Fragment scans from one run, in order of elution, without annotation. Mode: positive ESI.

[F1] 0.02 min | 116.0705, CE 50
mz = np.array([70.0650,116.0705])
intensity = np.array([100,22])

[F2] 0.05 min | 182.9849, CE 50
mz = np.array([56.9421,70.0652,72.0807,141.8519])
intensity = np.array([52,100,64,53])

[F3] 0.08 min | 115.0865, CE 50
mz = np.array([49.0825,65.4476,70.0650,80.9093,84.2801,102.3561,108.6293,115.0867])
intensity = np.array([4,4,100,4,4,4,4,8])

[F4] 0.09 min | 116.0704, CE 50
mz = np.array([70.0650,116.0705])
intensity = np.array([100,22])

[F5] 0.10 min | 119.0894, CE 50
mz = np.array([46.1793,52.6371,75.9782,80.4265])
intensity = np.array([93,99,92,100])

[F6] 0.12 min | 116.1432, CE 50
mz = np.array([70.0650])
intensity = np.array([100])

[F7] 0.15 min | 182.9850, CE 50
mz = np.array([46.3160,70.0651,84.0444,85.3481,98.7525,129.7465,168.2812])
intensity = np.array([56,100,66,46,51,44,56])

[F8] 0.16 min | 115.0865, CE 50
mz = np.array([42.5704,70.0650,78.5982,115.0868])
intensity = np.array([4,100,4,9])

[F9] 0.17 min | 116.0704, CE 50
mz = np.array([70.0650,116.0705])
intensity = np.array([100,22])

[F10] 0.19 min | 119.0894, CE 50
mz = np.array([53.8069,66.1704,73.0840])
intensity = np.array([57,58,100])

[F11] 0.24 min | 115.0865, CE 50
mz = np.array([40.9228,70.0650,97.0763,115.0865])
intensity = np.array([4,100,5,8])

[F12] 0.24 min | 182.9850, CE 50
mz = np.array([42.5103,44.0499,70.0651,72.0808,104.7686])
intensity = np.array([58,65,100,79,71])

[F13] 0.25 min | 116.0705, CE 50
mz = np.array([70.0650,116.0705])
intensity = np.array([100,21])

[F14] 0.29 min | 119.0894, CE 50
mz = np.array([43.1817,52.2742,73.0842,104.1021])
intensity = np.array([38,30,100,34])

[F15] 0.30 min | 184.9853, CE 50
mz = np.array([43.1500,47.4358,67.1454,67.8024,68.8612,72.0807,117.3127])
intensity = np.array([90,92,98,82,90,100,98])

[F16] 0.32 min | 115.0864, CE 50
mz = np.array([54.9832,70.0650,87.0376,115.0863])
intensity = np.array([3,100,3,8])

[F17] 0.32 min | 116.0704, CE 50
mz = np.array([70.0650,116.0705])
intensity = np.array([100,22])

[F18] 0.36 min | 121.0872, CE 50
mz = np.array([56.0493,74.0785,104.0577,104.0711,121.0839])
intensity = np.array([15,43,45,12,100])

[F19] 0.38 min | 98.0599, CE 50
mz = np.array([70.0651,98.0603])
intensity = np.array([100,23])

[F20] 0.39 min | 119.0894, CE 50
mz = np.array([50.5425,52.3361,73.0840,73.8759,74.7567,102.3107,103.0549])
intensity = np.array([44,46,100,47,45,46,64])

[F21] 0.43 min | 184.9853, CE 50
mz = np.array([53.0726,86.0967,100.0394,100.8600])
intensity = np.array([98,100,86,80])

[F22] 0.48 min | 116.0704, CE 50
mz = np.array([70.0650,116.0704])
intensity = np.array([100,22])

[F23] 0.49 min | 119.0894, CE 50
mz = np.array([50.3866,66.8757,69.9535,73.0840,89.2335,94.2790])
intensity = np.array([61,56,63,100,64,59])

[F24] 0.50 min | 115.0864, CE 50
mz = np.array([56.9332,70.0649,93.9262,97.0759,115.0865])
intensity = np.array([5,100,4,4,9])

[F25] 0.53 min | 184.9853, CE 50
mz = np.array([86.0481,86.0964,103.1122,122.8493])
intensity = np.array([90,100,90,95])

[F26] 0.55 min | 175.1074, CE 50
mz = np.array([70.0651,84.0805,112.0756,170.9819])
intensity = np.array([37,73,100,33])

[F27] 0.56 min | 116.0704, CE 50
mz = np.array([70.0650,116.0704])
intensity = np.array([100,20])

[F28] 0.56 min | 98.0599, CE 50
mz = np.array([70.0651,98.0605])
intensity = np.array([100,17])

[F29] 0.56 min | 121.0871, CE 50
mz = np.array([44.9646,74.0784,93.0698,104.0577,121.0844])
intensity = np.array([12,52,17,48,100])

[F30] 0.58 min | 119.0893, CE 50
mz = np.array([53.1568,66.5194,73.0838,88.7688,97.1954,105.7308])
intensity = np.array([42,42,100,42,45,41])

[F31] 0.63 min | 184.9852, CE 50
mz = np.array([72.0807,96.1431,112.5924,146.0733])
intensity = np.array([100,81,84,97])

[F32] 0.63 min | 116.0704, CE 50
mz = np.array([70.0650,116.0705])
intensity = np.array([100,20])

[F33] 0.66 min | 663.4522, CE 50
mz = np.array([91.0541,147.1168,153.0699,251.0466,327.0775,383.1411,439.2026,495.2653,495.3590,551.3282,607.3959])
intensity = np.array([4,4,4,13,63,33,46,100,4,16,3])

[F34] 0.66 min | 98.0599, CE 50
mz = np.array([70.0650,98.0596])
intensity = np.array([100,29])

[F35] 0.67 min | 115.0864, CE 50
mz = np.array([42.5544,49.6012,50.2264,62.6194,65.3384,70.0650,72.7669,76.5223,115.0866])
intensity = np.array([4,4,4,4,3,100,4,4,8])

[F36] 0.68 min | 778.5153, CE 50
mz = np.array([116.0704,225.0420,327.0781,383.1413,439.2005,495.2674,551.3271])
intensity = np.array([100,6,7,11,6,14,6])

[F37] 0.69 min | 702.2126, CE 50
mz = np.array([89.0598,91.0579,207.0326,225.0437,266.9992,281.0515,285.0102,299.0617,309.0135,355.0704,359.0306,426.4843])
intensity = np.array([32,34,36,85,53,54,100,68,25,69,67,27])

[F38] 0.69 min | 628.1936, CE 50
mz = np.array([73.0466,89.0602,91.0574,96.9038,225.0432,267.0023,268.9774,281.0504,285.0105,297.9573,299.0566,349.9553,355.0692,463.1595])
intensity = np.array([100,23,46,19,88,28,21,29,50,20,21,21,43,23])

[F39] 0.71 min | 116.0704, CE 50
mz = np.array([70.0650,116.0705])
intensity = np.array([100,21])

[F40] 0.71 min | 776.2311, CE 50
mz = np.array([89.0600,149.0452,225.0427,247.7266,266.9989,268.9765,281.0511,283.0287,285.0095,299.0606,355.0694,359.0305,750.8184,761.6271])
intensity = np.array([100,84,98,41,48,55,69,39,88,49,82,45,42,39])

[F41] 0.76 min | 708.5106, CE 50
mz = np.array([228.0344,251.0474,327.0780,383.1385,439.2016,490.2821,495.2648,551.3242,607.3896])
intensity = np.array([6,19,72,41,39,7,100,52,12])

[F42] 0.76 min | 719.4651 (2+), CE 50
mz = np.array([227.2010,228.4034,228.4347,474.9213,993.7686])
intensity = np.array([100,45,22,9,11])

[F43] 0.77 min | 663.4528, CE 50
mz = np.array([91.0541,147.1166,233.0360,251.0466,327.0779,383.1407,439.2031,495.2655,551.3279])
intensity = np.array([5,5,3,13,63,34,49,100,20])

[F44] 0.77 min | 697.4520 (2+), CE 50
mz = np.array([227.2007,228.2014,228.4046,228.4367,244.1137,245.6955,247.9249,251.0480,739.3395,790.5877,843.2077])
intensity = np.array([62,9,100,49,7,7,7,7,7,7,7])

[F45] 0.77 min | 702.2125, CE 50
mz = np.array([81.0702,89.0596,114.0737,149.0451,167.0565,225.0429,227.2005,266.9989,281.0526,285.0111,299.0606,355.0698,359.0309,624.4429])
intensity = np.array([28,74,29,38,32,75,56,30,39,100,42,51,46,34])

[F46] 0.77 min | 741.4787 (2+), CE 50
mz = np.array([227.2008,228.4270,286.7885,295.0312,407.5241,467.8968,848.2000,1025.6815])
intensity = np.array([100,89,12,10,11,10,11,10])

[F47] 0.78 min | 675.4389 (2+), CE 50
mz = np.array([167.0777,227.2011,228.4119,458.2408,655.0604])
intensity = np.array([5,29,100,6,6])

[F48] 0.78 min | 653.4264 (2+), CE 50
mz = np.array([138.0635,227.2013,228.4068,228.4386,398.9223,464.7897,620.8284])
intensity = np.array([8,33,100,29,7,7,7])

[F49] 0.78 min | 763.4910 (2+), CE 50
mz = np.array([210.1363,227.2011,228.4120,414.5096,1257.9589])
intensity = np.array([10,59,100,10,10])

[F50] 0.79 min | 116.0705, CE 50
mz = np.array([70.0650,116.0705])
intensity = np.array([100,21])

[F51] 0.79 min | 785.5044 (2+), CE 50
mz = np.array([227.2015,228.4173,421.5615,610.1784])
intensity = np.array([28,100,13,14])

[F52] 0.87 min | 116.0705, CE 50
mz = np.array([70.0650,116.0705])
intensity = np.array([100,19])

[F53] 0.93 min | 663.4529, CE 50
mz = np.array([70.0651,86.0964,91.0543,147.1165,233.0364,251.0473,327.0775,383.1398,439.2024,439.2709,495.2651,496.2685,551.3293])
intensity = np.array([7,3,4,4,3,16,66,31,43,4,100,3,18])

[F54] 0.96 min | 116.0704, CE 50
mz = np.array([70.0650,116.0705])
intensity = np.array([100,20])

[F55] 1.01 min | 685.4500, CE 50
mz = np.array([72.0815,77.0903,83.0510,86.0963,183.1490,199.1812,211.1436,245.1860,342.2379,546.1716])
intensity = np.array([4,4,5,72,100,5,43,12,17,4])

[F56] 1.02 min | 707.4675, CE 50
mz = np.array([154.0841,251.1371,364.2217,366.2350,510.1456,656.7612])
intensity = np.array([15,36,100,75,12,12])

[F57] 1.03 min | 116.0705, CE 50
mz = np.array([70.0650,116.0705])
intensity = np.array([100,19])

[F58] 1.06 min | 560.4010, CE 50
mz = np.array([59.9730,63.0078,70.0653,72.0806,82.9566,86.0969,192.0696])
intensity = np.array([49,43,65,100,49,56,61])

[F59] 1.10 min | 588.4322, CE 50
mz = np.array([70.0649,86.0965,371.9388,423.8741,536.0199])
intensity = np.array([83,100,36,36,32])

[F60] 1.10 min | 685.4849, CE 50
mz = np.array([86.0965,183.1484,211.1444,245.1847,470.5677,473.9451,597.7578,667.5883])
intensity = np.array([97,100,30,18,22,19,22,22])

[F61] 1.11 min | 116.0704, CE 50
mz = np.array([70.0650,116.0705])
intensity = np.array([100,20])

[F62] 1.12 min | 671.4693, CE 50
mz = np.array([86.0966,117.0658,153.9856,169.1339,183.1493,197.1282,394.3436,544.7175])
intensity = np.array([100,26,30,88,79,30,30,26])

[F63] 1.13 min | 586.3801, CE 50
mz = np.array([86.0962,109.9777,110.9570,389.3513,411.1117,440.9687,456.1793,461.6855,513.1981])
intensity = np.array([100,12,14,16,19,14,28,14,48])

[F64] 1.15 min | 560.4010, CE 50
mz = np.array([63.3775,91.2581,95.9480,125.7840,228.4060,228.4559,541.3566])
intensity = np.array([22,19,19,18,100,40,21])

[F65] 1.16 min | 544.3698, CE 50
mz = np.array([68.0649,70.0651,86.0964,303.7096,452.3139,484.0582])
intensity = np.array([51,100,67,54,65,60])

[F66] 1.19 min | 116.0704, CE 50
mz = np.array([70.0650,116.0704])
intensity = np.array([100,21])

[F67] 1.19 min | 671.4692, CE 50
mz = np.array([86.0964,125.1396,169.1333,176.8524,197.1284,595.6187])
intensity = np.array([95,44,100,59,50,52])

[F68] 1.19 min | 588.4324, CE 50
mz = np.array([70.0649,86.0967,228.4174,551.8159])
intensity = np.array([5,7,100,6])

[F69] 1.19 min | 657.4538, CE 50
mz = np.array([70.0650,86.0961,128.1238,183.1496])
intensity = np.array([100,20,15,21])

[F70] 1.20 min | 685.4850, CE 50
mz = np.array([86.0963,107.1435,183.1495,615.2048,671.3967])
intensity = np.array([99,54,100,47,49])

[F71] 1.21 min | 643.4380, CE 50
mz = np.array([70.0651,100.6126,104.4846,228.4177,228.4424,301.7069,553.5675])
intensity = np.array([57,13,14,100,14,13,15])

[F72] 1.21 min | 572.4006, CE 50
mz = np.array([70.0650,70.0697,86.0958,157.9432,164.8327,315.0767])
intensity = np.array([100,31,36,31,30,32])

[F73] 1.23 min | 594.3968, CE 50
mz = np.array([92.9147,200.9671,318.2809,411.0971])
intensity = np.array([95,94,97,100])

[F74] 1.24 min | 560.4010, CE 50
mz = np.array([61.0705,110.8497,237.9495,320.2646,411.1579])
intensity = np.array([100,75,85,91,84])

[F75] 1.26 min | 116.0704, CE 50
mz = np.array([70.0650,116.0705])
intensity = np.array([100,22])

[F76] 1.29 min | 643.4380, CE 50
mz = np.array([70.0651,211.8872,460.9784,482.5580])
intensity = np.array([100,47,46,48])

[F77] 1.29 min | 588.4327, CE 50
mz = np.array([255.8879,360.0296,421.3316,441.7361])
intensity = np.array([95,100,96,97])

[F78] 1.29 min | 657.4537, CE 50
mz = np.array([70.0651,115.2314,178.4585,190.3549,228.4114,426.2649,498.1384])
intensity = np.array([81,32,29,31,100,27,33])

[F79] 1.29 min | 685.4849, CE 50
mz = np.array([157.1913,160.0954,167.4884,228.3796,228.4250,228.4889,595.4999])
intensity = np.array([13,15,13,34,100,23,16])

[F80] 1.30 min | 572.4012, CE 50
mz = np.array([69.0426,70.0651,229.8770,308.9753,310.8531,409.8186])
intensity = np.array([65,100,67,59,67,69])

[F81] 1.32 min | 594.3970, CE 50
mz = np.array([138.3351,143.8403,209.0733,228.4074,468.6527])
intensity = np.array([20,19,19,100,19])

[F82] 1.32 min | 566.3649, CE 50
mz = np.array([95.7779,115.0801,130.7092,228.4035,228.4575,237.4498,297.9720])
intensity = np.array([30,27,27,100,57,30,31])

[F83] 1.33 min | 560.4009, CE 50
mz = np.array([85.1458,100.1761,127.5394,135.3405,228.4162])
intensity = np.array([18,19,18,18,100])

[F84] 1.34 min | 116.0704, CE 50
mz = np.array([70.0650,116.0705])
intensity = np.array([100,22])

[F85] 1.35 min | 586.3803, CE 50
mz = np.array([71.9396,86.0963,269.1518,456.1804,513.2010])
intensity = np.array([31,100,33,61,54])

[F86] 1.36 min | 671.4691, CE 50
mz = np.array([71.1976,74.1146,86.0962,129.7164,228.4121,235.3974,380.5310,554.9091,603.0924])
intensity = np.array([33,31,45,33,100,38,34,35,36])

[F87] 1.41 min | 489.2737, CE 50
mz = np.array([60.1791,65.7320,70.0651,70.7378,77.8645,86.0964,122.4435,161.7766,228.4073,228.4384,229.2879,422.5833])
intensity = np.array([10,9,28,8,8,11,8,8,100,23,8,10])

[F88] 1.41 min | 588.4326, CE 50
mz = np.array([63.4325,68.9787,93.8507,102.1811,111.3132,214.2879,228.3879,228.4054,228.4557,469.8199])
intensity = np.array([18,24,22,24,20,21,72,100,46,23])

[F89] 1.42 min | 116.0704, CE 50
mz = np.array([70.0650,116.0705])
intensity = np.array([100,22])

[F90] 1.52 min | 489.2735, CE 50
mz = np.array([70.0651,86.0963,376.2217])
intensity = np.array([100,41,94])

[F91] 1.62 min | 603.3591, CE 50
mz = np.array([71.5143,86.0964,228.4173,245.1852])
intensity = np.array([4,100,45,9])

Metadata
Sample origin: Escherichia coli
MS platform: Thermo Orbitrap Exploris 240
Dose: 4x MIC
Time: 2 h
Material: culture supernatant
Strain: clinical isolate
Dataset: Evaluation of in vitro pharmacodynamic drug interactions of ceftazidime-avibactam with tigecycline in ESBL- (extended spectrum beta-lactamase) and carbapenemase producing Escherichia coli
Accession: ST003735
